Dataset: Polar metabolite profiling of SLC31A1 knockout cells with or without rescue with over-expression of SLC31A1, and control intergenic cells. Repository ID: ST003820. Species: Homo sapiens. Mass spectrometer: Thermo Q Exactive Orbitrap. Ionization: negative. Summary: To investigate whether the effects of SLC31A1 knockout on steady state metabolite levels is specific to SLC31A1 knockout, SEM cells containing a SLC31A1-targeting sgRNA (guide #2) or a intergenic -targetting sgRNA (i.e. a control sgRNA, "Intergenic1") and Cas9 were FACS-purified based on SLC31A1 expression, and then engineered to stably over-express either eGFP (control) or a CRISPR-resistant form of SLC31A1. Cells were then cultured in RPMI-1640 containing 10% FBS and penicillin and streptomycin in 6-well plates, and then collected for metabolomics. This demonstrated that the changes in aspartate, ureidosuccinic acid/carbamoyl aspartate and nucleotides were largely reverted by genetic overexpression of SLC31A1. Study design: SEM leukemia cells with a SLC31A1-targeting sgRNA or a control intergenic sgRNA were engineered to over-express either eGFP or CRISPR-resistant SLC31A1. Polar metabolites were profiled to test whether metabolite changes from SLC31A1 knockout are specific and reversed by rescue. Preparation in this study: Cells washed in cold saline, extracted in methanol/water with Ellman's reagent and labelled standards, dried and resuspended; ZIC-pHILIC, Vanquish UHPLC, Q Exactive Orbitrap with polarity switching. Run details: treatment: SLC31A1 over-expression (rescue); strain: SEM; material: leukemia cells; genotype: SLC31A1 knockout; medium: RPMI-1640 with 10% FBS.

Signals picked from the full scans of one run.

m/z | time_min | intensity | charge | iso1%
288.120 | 8.84 | 4.5e5 | - | -
116.035 | 8.84 | 4.3e5 | - | -
244.987 | 8.84 | 4.2e5 | - | -
104.035 | 8.84 | 4.2e5 | - | -
188.056 | 8.84 | 4.2e5 | - | -
259.046 | 8.84 | 3.7e5 | - | -
291.084 | 8.84 | 2.9e5 | - | -
334.096 | 8.84 | 2.6e5 | - | -
306.100 | 8.84 | 2.5e5 | - | -
356.878 | 8.84 | 2.5e5 | - | -
228.051 | 8.84 | 2.5e5 | - | -
607.134 | 8.84 | 2.5e5 | - | -
439.149 | 8.86 | 1.9e6 | 1 | 27
342.960 | 8.86 | 1.1e6 | - | -
275.093 | 8.86 | 7.2e5 | - | -
329.153 | 8.86 | 6.0e5 | - | -
341.964 | 8.86 | 3.0e5 | - | -
264.983 | 8.87 | 3.4e6 | - | -
379.069 | 8.87 | 3.2e6 | 1 | 14
166.027 | 8.87 | 2.9e6 | - | -
234.062 | 8.87 | 2.5e6 | - | -
293.176 | 8.87 | 2.1e6 | 1 | 20
360.971 | 8.87 | 1.3e6 | - | -
173.009 | 8.87 | 1.2e6 | - | -
237.124 | 8.87 | 1.2e6 | - | -
237.062 | 8.87 | 1.2e6 | - | -
263.986 | 8.87 | 1.1e6 | - | -
130.015 | 8.87 | 9.8e5 | - | -
218.067 | 8.87 | 9.6e5 | - | -
201.017 | 8.87 | 9.6e5 | - | -
236.077 | 8.87 | 8.9e5 | - | -
201.040 | 8.87 | 7.9e5 | - | -
127.004 | 8.87 | 7.9e5 | - | -
362.042 | 8.87 | 7.3e5 | - | -
222.062 | 8.87 | 7.2e5 | - | -
313.061 | 8.87 | 7.1e5 | - | -
262.074 | 8.87 | 6.9e5 | - | -
290.069 | 8.87 | 6.0e5 | - | -
172.025 | 8.87 | 5.9e5 | - | -
216.993 | 8.87 | 5.9e5 | - | -
